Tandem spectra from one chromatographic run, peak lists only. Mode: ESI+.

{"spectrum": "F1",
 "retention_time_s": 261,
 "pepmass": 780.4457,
 "peaks": [[89.059,2.1],[133.083,6.6],[157.081,5.6],[166.088,2.9],[199.121,3.2],[221.133,2.2],[243.124,3.0],[276.151,2.5],[311.073,2.1],[353.213,2.2],[363.208,2.0],[635.119,2.4],[770.440,2.9],[777.433,3.0],[777.969,4.4],[778.464,3.6],[780.442,100.0]]}

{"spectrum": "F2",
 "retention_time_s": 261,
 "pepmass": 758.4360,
 "peaks": [[89.058,17.4],[131.068,6.1],[133.083,31.0],[164.101,6.9],[177.109,31.5],[221.135,14.3],[716.967,6.3],[756.888,5.1],[758.428,100.0]]}

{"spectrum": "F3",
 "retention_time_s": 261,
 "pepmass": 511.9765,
 "peaks": [[80.053,4.9],[89.058,52.0],[102.065,17.3],[124.078,22.6],[133.084,100.0],[144.075,38.5],[146.091,27.7],[155.096,8.5],[166.087,25.7],[168.106,11.0],[177.109,50.9],[188.103,9.7],[210.118,4.6],[221.137,13.9],[232.130,6.7],[393.212,7.0],[437.231,6.2],[481.254,6.1]]}

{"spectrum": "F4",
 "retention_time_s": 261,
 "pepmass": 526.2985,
 "peaks": [[80.052,7.6],[89.058,67.1],[102.065,23.4],[124.079,16.3],[133.084,100.0],[144.076,51.6],[146.092,22.2],[155.097,18.0],[166.087,40.4],[168.103,16.2],[175.094,8.6],[177.109,54.6],[178.110,13.1],[188.101,21.5],[210.114,9.9],[221.138,28.3],[254.137,15.1],[437.233,15.7]]}

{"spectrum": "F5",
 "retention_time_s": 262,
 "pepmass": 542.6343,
 "peaks": [[89.058,2.0],[133.083,2.9],[144.075,2.8],[166.087,1.9],[177.109,1.8],[188.100,1.3],[210.112,0.6],[232.126,1.1],[540.624,17.3],[540.961,16.4],[542.631,100.0]]}

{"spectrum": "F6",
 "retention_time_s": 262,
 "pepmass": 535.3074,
 "peaks": [[89.058,52.5],[102.065,18.5],[124.077,18.0],[133.083,100.0],[134.086,9.6],[137.061,13.4],[143.064,8.7],[144.075,68.4],[146.092,7.7],[155.095,11.2],[166.087,71.8],[175.091,8.8],[177.109,68.4],[188.101,53.0],[210.114,35.4],[221.136,16.8],[232.125,22.0],[254.139,9.2]]}

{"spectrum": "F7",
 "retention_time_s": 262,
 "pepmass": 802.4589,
 "peaks": [[89.057,6.8],[133.083,8.6],[177.112,10.3],[221.134,5.9],[265.164,5.5],[602.249,3.4],[698.682,2.9],[786.799,3.5],[800.467,4.6],[802.452,100.0]]}

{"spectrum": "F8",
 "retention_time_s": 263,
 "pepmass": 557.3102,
 "peaks": [[89.058,3.1],[102.064,0.6],[124.080,1.6],[131.071,0.7],[133.084,3.8],[144.075,4.2],[146.091,0.6],[166.087,2.9],[177.110,3.3],[188.102,2.2],[199.094,0.7],[210.116,1.1],[221.136,0.7],[232.128,0.7],[254.138,0.9],[555.301,13.9],[555.635,10.4],[557.307,100.0]]}

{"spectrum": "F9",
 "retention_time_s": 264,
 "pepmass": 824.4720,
 "peaks": [[89.058,11.3],[133.084,19.7],[144.071,4.4],[166.088,5.8],[177.108,14.0],[221.136,5.4],[243.151,6.7],[719.308,4.0],[822.485,5.9],[824.468,100.0]]}

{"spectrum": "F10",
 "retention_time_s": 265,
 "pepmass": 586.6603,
 "peaks": [[89.058,1.6],[133.084,3.7],[144.075,3.0],[166.088,2.7],[177.110,3.1],[188.100,2.6],[210.114,1.4],[232.124,1.5],[343.164,100.0],[344.166,2.4],[466.232,14.9],[467.241,15.8],[584.652,13.5],[584.988,10.4],[586.658,96.2]]}

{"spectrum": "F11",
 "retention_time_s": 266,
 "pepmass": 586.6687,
 "peaks": [[89.058,13.9],[102.066,3.6],[124.077,6.2],[133.083,25.3],[144.075,10.4],[146.091,3.8],[155.098,3.4],[166.087,7.3],[177.110,11.6],[188.102,4.6],[210.113,3.4],[221.136,3.2],[343.164,100.0],[344.167,3.1],[466.233,14.1],[467.241,14.7],[584.652,9.0],[584.988,5.0]]}

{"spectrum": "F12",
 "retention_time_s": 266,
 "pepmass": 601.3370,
 "peaks": [[89.058,3.8],[122.061,1.0],[124.077,0.9],[133.084,6.1],[144.074,3.9],[166.088,3.9],[177.110,3.1],[188.101,5.0],[210.115,2.5],[221.131,1.3],[232.128,1.9],[235.790,0.9],[254.142,1.4],[276.147,0.8],[463.251,0.8],[599.329,9.0],[599.662,12.3],[601.333,100.0]]}

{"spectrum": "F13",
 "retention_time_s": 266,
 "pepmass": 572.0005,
 "peaks": [[89.059,60.9],[102.065,20.5],[124.078,34.7],[133.084,100.0],[144.074,50.3],[146.091,9.7],[166.088,60.4],[175.092,9.7],[177.109,68.7],[188.103,30.8],[210.114,14.8],[221.136,9.8],[232.129,10.3],[317.110,52.9],[393.204,11.7],[525.284,10.3],[569.972,16.9],[570.308,15.6]]}

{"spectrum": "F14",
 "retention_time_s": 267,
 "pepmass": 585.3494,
 "peaks": [[80.053,10.6],[89.058,46.2],[102.066,16.5],[124.078,18.6],[131.068,7.5],[133.083,100.0],[144.075,35.2],[146.091,16.1],[155.097,14.4],[166.088,37.0],[168.104,9.1],[177.109,55.7],[188.100,22.9],[210.115,8.2],[221.134,25.9],[232.129,7.2],[265.160,8.3],[343.163,12.9]]}

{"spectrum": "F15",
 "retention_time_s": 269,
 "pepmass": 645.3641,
 "peaks": [[87.041,15.5],[89.057,55.7],[102.064,16.4],[117.088,11.7],[133.082,98.5],[144.072,54.8],[166.086,64.1],[177.106,41.7],[179.098,13.3],[188.098,53.9],[210.110,31.7],[221.133,42.3],[232.123,43.4],[254.137,25.0],[265.159,14.5],[276.147,12.7],[643.346,100.0],[643.681,94.9]]}

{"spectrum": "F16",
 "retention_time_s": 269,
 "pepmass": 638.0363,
 "peaks": [[87.041,9.1],[89.057,54.1],[102.064,14.3],[124.077,18.9],[133.081,100.0],[144.072,44.1],[155.095,13.8],[166.085,35.7],[175.090,13.7],[177.108,63.4],[188.097,30.1],[199.118,8.9],[210.111,30.6],[221.131,22.7],[232.124,16.1],[235.788,12.0],[254.137,26.8],[276.149,7.4]]}

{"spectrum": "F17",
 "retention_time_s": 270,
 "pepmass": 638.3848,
 "peaks": [[80.051,7.1],[87.040,7.5],[89.056,50.0],[102.063,28.3],[111.068,7.4],[124.076,24.5],[133.080,100.0],[144.071,15.4],[146.087,20.7],[155.092,15.6],[166.082,20.7],[177.105,56.8],[188.097,12.4],[199.118,18.0],[210.108,12.8],[221.129,20.2],[232.123,8.1],[254.133,8.3]]}

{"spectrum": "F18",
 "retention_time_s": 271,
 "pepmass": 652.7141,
 "peaks": [[80.051,7.4],[89.056,36.2],[102.063,17.8],[124.075,17.2],[133.080,100.0],[144.071,21.8],[146.087,18.7],[155.093,30.0],[166.084,26.0],[177.105,51.8],[178.109,7.1],[188.096,16.4],[199.118,15.6],[210.108,20.4],[221.129,25.4],[232.120,13.3],[254.134,7.8],[265.156,10.5]]}

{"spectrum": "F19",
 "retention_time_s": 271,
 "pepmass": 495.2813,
 "peaks": [[73.026,8.2],[80.051,9.1],[89.056,60.6],[102.063,31.5],[124.075,30.4],[133.080,100.0],[137.057,9.3],[144.071,37.8],[146.087,12.2],[155.094,7.7],[166.083,19.6],[174.065,7.6],[177.104,48.3],[188.096,21.0],[210.110,10.5],[221.131,12.1],[414.324,6.9],[481.250,8.0]]}

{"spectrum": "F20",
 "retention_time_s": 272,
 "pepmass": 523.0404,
 "peaks": [[89.057,25.0],[102.064,12.8],[124.077,12.0],[133.083,46.6],[144.073,42.4],[146.088,7.1],[166.084,15.6],[175.087,8.0],[177.108,36.9],[188.099,18.8],[210.109,17.3],[221.131,9.0],[232.124,12.3],[233.066,12.2],[254.142,8.9],[481.256,9.3],[521.277,100.0],[521.528,87.4]]}

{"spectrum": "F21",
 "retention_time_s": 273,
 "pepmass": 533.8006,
 "peaks": [[80.053,17.1],[89.058,63.9],[102.066,17.8],[124.079,22.7],[133.083,100.0],[137.061,10.6],[144.075,49.9],[146.093,16.6],[166.087,51.9],[175.093,9.5],[177.109,50.4],[188.100,30.0],[210.114,19.2],[221.136,22.2],[232.128,9.7],[254.141,10.2],[525.292,8.8],[532.288,73.3]]}

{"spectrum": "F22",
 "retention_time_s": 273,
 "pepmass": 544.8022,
 "peaks": [[89.059,7.3],[102.066,2.3],[133.083,17.3],[144.075,11.3],[166.088,11.2],[177.110,13.2],[188.100,7.9],[210.113,4.4],[221.137,3.0],[232.127,3.7],[254.141,2.4],[276.157,3.2],[525.278,3.0],[537.780,2.8],[542.037,3.5],[542.295,2.1],[543.294,27.6],[544.799,100.0]]}

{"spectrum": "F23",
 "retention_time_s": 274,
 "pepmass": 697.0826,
 "peaks": [[80.054,9.4],[89.058,47.6],[102.065,20.6],[124.078,22.1],[133.084,100.0],[144.075,9.8],[146.091,23.9],[155.096,17.0],[166.087,35.1],[168.102,9.1],[177.110,73.5],[188.101,13.4],[199.124,19.2],[210.112,16.1],[221.135,18.7],[232.127,14.1],[254.138,10.8],[265.161,14.6]]}

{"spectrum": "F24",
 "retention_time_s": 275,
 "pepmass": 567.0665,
 "peaks": [[89.058,11.9],[102.065,7.4],[124.078,8.1],[133.084,18.3],[137.060,3.1],[144.075,18.9],[146.091,4.5],[166.087,15.1],[177.109,16.5],[188.101,10.2],[210.112,9.2],[221.134,4.1],[232.125,3.2],[254.140,3.3],[437.232,3.8],[565.306,20.2],[565.558,14.4],[567.063,100.0]]}

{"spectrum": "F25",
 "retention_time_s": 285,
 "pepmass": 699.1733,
 "peaks": [[87.045,10.3],[89.061,50.3],[102.068,29.6],[117.092,11.4],[124.081,38.4],[131.071,12.1],[133.087,100.0],[144.079,8.3],[146.094,31.7],[155.101,26.5],[166.092,13.4],[168.110,20.7],[177.114,81.3],[188.105,9.1],[199.128,20.9],[221.143,28.5],[243.155,8.3],[265.168,13.9]]}

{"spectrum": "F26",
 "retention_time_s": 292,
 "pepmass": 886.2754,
 "peaks": [[89.057,44.5],[117.087,15.4],[124.077,14.8],[133.081,100.0],[144.072,11.3],[146.088,21.1],[155.093,17.5],[166.084,16.4],[168.100,11.3],[175.090,18.6],[177.107,79.8],[188.097,15.1],[190.114,10.9],[199.119,25.3],[221.131,47.5],[243.143,15.6],[265.157,25.5],[309.182,11.8]]}

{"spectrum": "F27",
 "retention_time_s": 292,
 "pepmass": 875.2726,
 "peaks": [[87.041,18.3],[89.056,47.3],[102.064,16.6],[117.087,17.8],[124.077,22.7],[131.065,16.1],[133.081,100.0],[155.095,23.2],[168.101,15.5],[177.106,90.2],[188.097,20.5],[199.118,33.5],[219.117,14.7],[221.132,40.4],[232.123,14.8],[243.143,17.0],[265.157,28.8],[309.181,16.7]]}

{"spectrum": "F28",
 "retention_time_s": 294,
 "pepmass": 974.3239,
 "peaks": [[89.055,32.8],[117.085,17.6],[124.075,18.2],[133.078,100.0],[144.068,10.1],[146.086,33.5],[177.104,70.0],[190.112,20.3],[199.119,13.7],[201.102,8.4],[221.128,19.3],[243.141,18.5],[254.126,10.0],[265.151,22.3],[309.178,27.6],[353.202,12.4],[441.258,9.4],[529.291,10.1]]}

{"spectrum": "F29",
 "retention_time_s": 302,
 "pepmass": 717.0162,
 "peaks": [[80.053,15.1],[89.058,76.4],[102.066,30.7],[117.092,15.2],[124.079,31.3],[133.083,90.0],[144.074,29.5],[146.092,35.7],[155.097,27.4],[166.088,31.8],[177.109,100.0],[178.112,21.2],[188.103,28.5],[199.125,31.7],[210.111,15.5],[221.136,29.1],[232.126,28.7],[254.140,11.7]]}

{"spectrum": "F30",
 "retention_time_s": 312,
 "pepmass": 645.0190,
 "peaks": [[89.059,87.3],[102.067,30.3],[124.079,76.8],[133.082,100.0],[134.085,13.4],[144.078,24.7],[146.092,31.3],[155.097,26.1],[166.087,55.0],[175.094,22.8],[177.109,79.8],[178.118,17.1],[188.102,23.9],[210.114,18.5],[221.135,16.0],[232.124,17.1],[622.038,15.5],[645.018,24.6]]}

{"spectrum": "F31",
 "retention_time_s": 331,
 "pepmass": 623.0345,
 "peaks": [[89.059,4.0],[133.083,7.3],[331.951,4.7],[351.960,6.7],[373.960,4.3],[393.971,13.2],[395.964,3.8],[413.978,6.5],[415.974,8.5],[455.987,11.9],[475.988,13.8],[477.989,28.1],[540.006,76.6],[541.010,10.4],[558.017,24.0],[559.016,5.3],[623.031,100.0]]}

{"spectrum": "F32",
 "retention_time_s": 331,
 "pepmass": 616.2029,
 "peaks": [[73.027,75.6],[87.042,55.8],[89.061,73.1],[124.078,76.9],[133.084,70.5],[144.074,94.2],[146.091,71.8],[175.100,36.5],[210.107,41.0],[252.756,40.4],[393.963,64.7],[433.991,44.9],[457.973,42.3],[477.986,100.0],[540.005,84.0]]}

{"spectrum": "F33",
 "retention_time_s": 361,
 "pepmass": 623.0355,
 "peaks": [[331.953,10.6],[351.956,5.9],[393.970,16.5],[413.975,10.5],[415.970,10.1],[455.983,9.2],[457.982,8.4],[475.996,17.1],[477.988,25.9],[540.006,75.8],[541.006,7.5],[558.017,23.6],[623.030,100.0]]}

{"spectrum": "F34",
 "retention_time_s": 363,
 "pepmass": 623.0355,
 "peaks": [[289.944,4.1],[331.953,6.5],[351.963,3.6],[393.968,14.2],[395.966,4.7],[413.977,5.1],[415.973,9.5],[455.987,10.1],[457.980,5.3],[475.991,15.9],[477.989,27.8],[478.990,4.1],[540.005,72.0],[541.012,10.3],[558.016,27.3],[623.032,100.0]]}

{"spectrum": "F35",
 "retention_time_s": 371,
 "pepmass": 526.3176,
 "peaks": [[133.097,10.9],[135.114,8.9],[136.038,12.3],[145.098,22.8],[146.104,9.1],[147.113,24.3],[149.130,18.0],[163.145,10.7],[185.134,9.1],[215.177,21.0],[236.089,22.3],[247.164,11.1],[255.170,9.7],[297.218,11.2],[309.256,100.0],[310.260,32.4],[337.248,30.5],[355.262,39.2]]}

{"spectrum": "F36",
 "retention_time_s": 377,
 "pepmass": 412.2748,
 "peaks": [[161.129,30.2],[318.343,31.5],[357.277,100.0],[397.312,76.6]]}

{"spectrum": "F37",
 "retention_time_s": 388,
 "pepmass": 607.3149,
 "peaks": [[144.076,6.5],[391.255,5.1],[538.285,6.0],[548.261,20.4],[549.264,6.7],[566.276,62.9],[567.281,12.6],[584.289,100.0],[585.287,22.3],[602.300,18.0],[603.296,9.3]]}

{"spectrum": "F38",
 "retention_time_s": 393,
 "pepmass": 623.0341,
 "peaks": [[289.939,6.7],[290.928,5.4],[329.959,4.2],[331.954,6.1],[351.962,3.7],[393.964,9.8],[413.975,5.4],[415.970,13.0],[455.984,8.4],[457.985,4.2],[475.995,10.4],[477.987,28.8],[540.006,76.2],[541.006,10.4],[558.015,29.8],[559.017,3.7],[623.033,100.0]]}

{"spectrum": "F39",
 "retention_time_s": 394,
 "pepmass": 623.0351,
 "peaks": [[125.990,4.3],[289.943,5.6],[331.955,8.3],[351.956,4.9],[393.968,16.0],[394.973,4.1],[413.975,11.7],[415.972,10.2],[455.985,15.5],[457.987,6.5],[475.992,17.6],[477.988,30.4],[478.980,3.9],[540.006,79.4],[541.011,13.5],[558.018,29.6],[559.013,3.9],[623.032,100.0]]}

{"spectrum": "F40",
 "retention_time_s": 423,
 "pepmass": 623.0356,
 "peaks": [[269.939,3.7],[291.936,4.0],[331.950,6.8],[351.957,6.8],[353.957,3.5],[393.969,12.2],[413.975,9.0],[415.969,13.4],[455.990,10.3],[457.982,6.2],[475.997,11.9],[477.989,34.7],[494.003,3.8],[540.007,79.9],[541.009,10.7],[558.015,29.2],[559.016,4.1],[623.033,100.0]]}

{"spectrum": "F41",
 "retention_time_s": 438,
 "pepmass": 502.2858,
 "peaks": [[276.953,3.4],[397.240,34.3],[398.246,9.3],[415.251,58.2],[416.256,19.4],[417.251,4.4],[433.261,87.8],[434.263,33.2],[435.259,4.2],[451.206,3.5],[451.271,100.0],[452.276,33.0],[453.283,3.8],[457.239,3.2],[469.270,4.3]]}

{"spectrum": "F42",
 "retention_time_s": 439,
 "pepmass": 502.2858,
 "peaks": [[221.100,4.1],[397.236,23.7],[398.254,5.4],[415.249,44.3],[416.257,14.8],[421.094,3.6],[433.260,70.3],[434.272,8.7],[435.262,3.9],[451.273,100.0],[452.280,25.6],[453.273,7.8]]}

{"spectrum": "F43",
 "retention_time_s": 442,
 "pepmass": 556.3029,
 "peaks": [[440.844,5.3],[448.202,5.4],[512.307,11.9],[530.331,6.2],[556.301,100.0]]}

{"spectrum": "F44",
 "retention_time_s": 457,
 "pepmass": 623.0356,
 "peaks": [[269.935,4.9],[289.941,6.0],[331.953,6.3],[351.960,4.6],[353.958,4.3],[393.969,12.2],[413.978,6.9],[415.972,7.3],[455.988,10.3],[457.984,7.0],[475.994,13.4],[477.989,32.1],[478.986,4.7],[540.005,77.5],[541.010,12.3],[558.015,23.0],[623.032,100.0]]}

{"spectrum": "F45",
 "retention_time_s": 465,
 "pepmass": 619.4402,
 "peaks": [[269.934,5.7],[289.941,7.2],[291.939,4.3],[331.951,9.4],[351.958,8.1],[393.966,8.1],[395.965,7.0],[413.976,12.6],[415.969,10.7],[455.986,25.5],[457.983,6.0],[475.996,23.0],[476.992,4.3],[477.987,31.4],[540.003,100.0],[541.007,13.6],[558.018,25.7],[619.438,30.5]]}

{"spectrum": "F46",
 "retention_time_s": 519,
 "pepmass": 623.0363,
 "peaks": [[290.924,4.2],[331.955,5.6],[351.959,9.9],[353.958,6.6],[354.939,5.3],[393.967,11.7],[413.976,11.7],[415.975,13.6],[455.988,19.8],[457.986,4.6],[475.993,18.5],[477.986,33.0],[540.006,89.0],[541.015,10.9],[558.018,26.1],[623.033,100.0]]}

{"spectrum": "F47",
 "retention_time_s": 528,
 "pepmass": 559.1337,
 "peaks": [[123.041,5.8],[223.065,7.4],[281.047,4.3],[559.129,100.0]]}

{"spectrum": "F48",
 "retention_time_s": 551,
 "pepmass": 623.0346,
 "peaks": [[289.941,4.6],[331.959,5.1],[393.971,11.9],[395.963,5.6],[413.979,9.4],[415.976,10.6],[455.986,14.9],[475.991,20.3],[477.986,42.7],[540.005,82.6],[541.009,10.7],[558.016,24.4],[559.023,5.0],[623.032,100.0]]}

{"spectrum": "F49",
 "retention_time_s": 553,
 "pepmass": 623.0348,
 "peaks": [[125.988,4.1],[289.944,4.2],[331.954,11.6],[393.970,13.9],[395.973,4.2],[415.970,11.6],[455.987,16.1],[457.985,4.4],[475.996,12.1],[477.987,24.9],[478.989,4.7],[519.995,4.0],[540.004,93.8],[541.005,9.5],[558.018,25.6],[559.018,4.8],[623.030,100.0]]}

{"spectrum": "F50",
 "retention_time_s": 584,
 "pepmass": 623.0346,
 "peaks": [[331.953,5.7],[351.963,4.6],[373.958,4.5],[393.966,11.6],[413.979,10.6],[415.970,9.2],[455.985,12.5],[475.990,11.6],[477.986,19.2],[540.008,83.4],[541.006,9.2],[558.017,25.4],[623.032,100.0]]}

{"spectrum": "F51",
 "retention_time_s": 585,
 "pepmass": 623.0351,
 "peaks": [[291.934,4.1],[331.948,5.2],[351.957,6.5],[393.967,15.4],[413.985,5.7],[415.969,7.2],[455.986,10.7],[457.983,3.9],[475.989,14.8],[477.989,28.8],[540.006,77.8],[541.012,7.7],[558.015,30.9],[623.031,100.0]]}

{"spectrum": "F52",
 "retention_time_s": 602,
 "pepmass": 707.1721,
 "peaks": [[281.051,0.9],[282.058,1.1],[284.817,1.3],[287.011,1.5],[297.084,1.0],[299.061,1.9],[300.065,1.2],[301.056,1.4],[342.010,1.0],[355.077,1.2],[356.072,1.8],[357.064,2.8],[359.030,0.9],[372.103,1.2],[373.096,2.1],[431.089,0.8],[495.271,0.9],[707.169,100.0]]}

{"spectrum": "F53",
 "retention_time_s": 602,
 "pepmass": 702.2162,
 "peaks": [[73.045,11.9],[223.066,21.2],[224.062,9.7],[281.052,14.0],[285.007,17.4],[299.060,25.7],[341.017,14.5],[355.067,100.0],[356.072,25.6],[357.069,22.8],[359.023,25.0],[360.026,14.2],[361.022,24.3],[371.097,27.0],[372.098,10.4],[429.089,24.5],[430.082,12.3],[445.116,10.0]]}

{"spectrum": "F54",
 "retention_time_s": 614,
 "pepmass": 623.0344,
 "peaks": [[248.975,4.0],[331.956,7.7],[351.957,5.3],[393.967,9.3],[413.976,11.3],[415.973,7.9],[455.985,13.3],[457.978,3.4],[475.992,15.3],[477.988,27.2],[478.992,4.2],[540.006,85.4],[541.010,5.6],[558.017,26.4],[559.017,3.5],[623.032,100.0]]}

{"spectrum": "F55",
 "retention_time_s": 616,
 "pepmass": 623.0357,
 "peaks": [[331.953,6.7],[353.950,6.9],[393.967,11.9],[411.981,4.0],[413.977,5.4],[415.970,9.6],[455.982,13.2],[475.994,13.1],[477.989,34.9],[540.005,89.4],[541.004,10.5],[558.014,28.4],[559.013,4.8],[623.031,100.0]]}

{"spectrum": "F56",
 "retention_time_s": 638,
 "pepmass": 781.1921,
 "peaks": [[107.966,4.5],[223.059,9.0],[224.062,4.9],[225.049,3.4],[282.058,2.7],[299.060,7.7],[300.058,4.3],[355.066,6.2],[356.065,2.9],[357.058,4.8],[358.070,3.6],[359.024,3.3],[371.110,3.1],[429.086,2.9],[430.095,2.7],[431.084,5.0],[613.282,2.6],[781.185,100.0]]}

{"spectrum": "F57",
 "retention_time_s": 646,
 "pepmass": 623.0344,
 "peaks": [[80.946,4.5],[186.961,5.3],[245.935,4.0],[248.977,6.0],[331.945,5.3],[393.972,10.2],[413.976,10.5],[415.970,15.7],[455.990,14.2],[475.994,15.8],[477.986,26.6],[478.984,7.0],[493.994,4.7],[540.004,81.4],[541.007,8.3],[558.015,23.4],[621.416,6.7],[623.031,100.0]]}

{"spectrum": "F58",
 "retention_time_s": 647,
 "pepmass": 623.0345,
 "peaks": [[80.949,4.3],[235.129,4.2],[289.940,5.0],[351.955,8.7],[353.955,4.5],[393.973,13.3],[413.975,6.7],[415.973,15.6],[416.969,3.8],[455.984,16.7],[475.994,22.6],[477.987,29.4],[540.004,94.2],[541.007,8.9],[558.017,24.7],[623.030,100.0]]}

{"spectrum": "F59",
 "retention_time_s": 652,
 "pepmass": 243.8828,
 "peaks": [[83.058,8.3],[107.057,5.0],[115.961,7.9],[116.970,5.4],[124.084,100.0],[133.973,19.0],[135.966,5.6],[148.085,26.7],[185.079,6.4],[210.882,13.1]]}

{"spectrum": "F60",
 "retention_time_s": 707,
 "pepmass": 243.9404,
 "peaks": [[83.058,7.0],[107.058,11.7],[107.968,5.2],[115.962,6.0],[124.085,100.0],[133.973,7.1],[135.971,6.4],[143.969,5.6],[148.084,16.3]]}

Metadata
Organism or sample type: Homo sapiens
Acquired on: maXis
Study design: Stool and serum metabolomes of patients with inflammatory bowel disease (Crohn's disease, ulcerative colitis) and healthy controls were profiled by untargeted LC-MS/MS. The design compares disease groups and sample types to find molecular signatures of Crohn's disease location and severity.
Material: feces
Clinical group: ulcerative colitis
Project: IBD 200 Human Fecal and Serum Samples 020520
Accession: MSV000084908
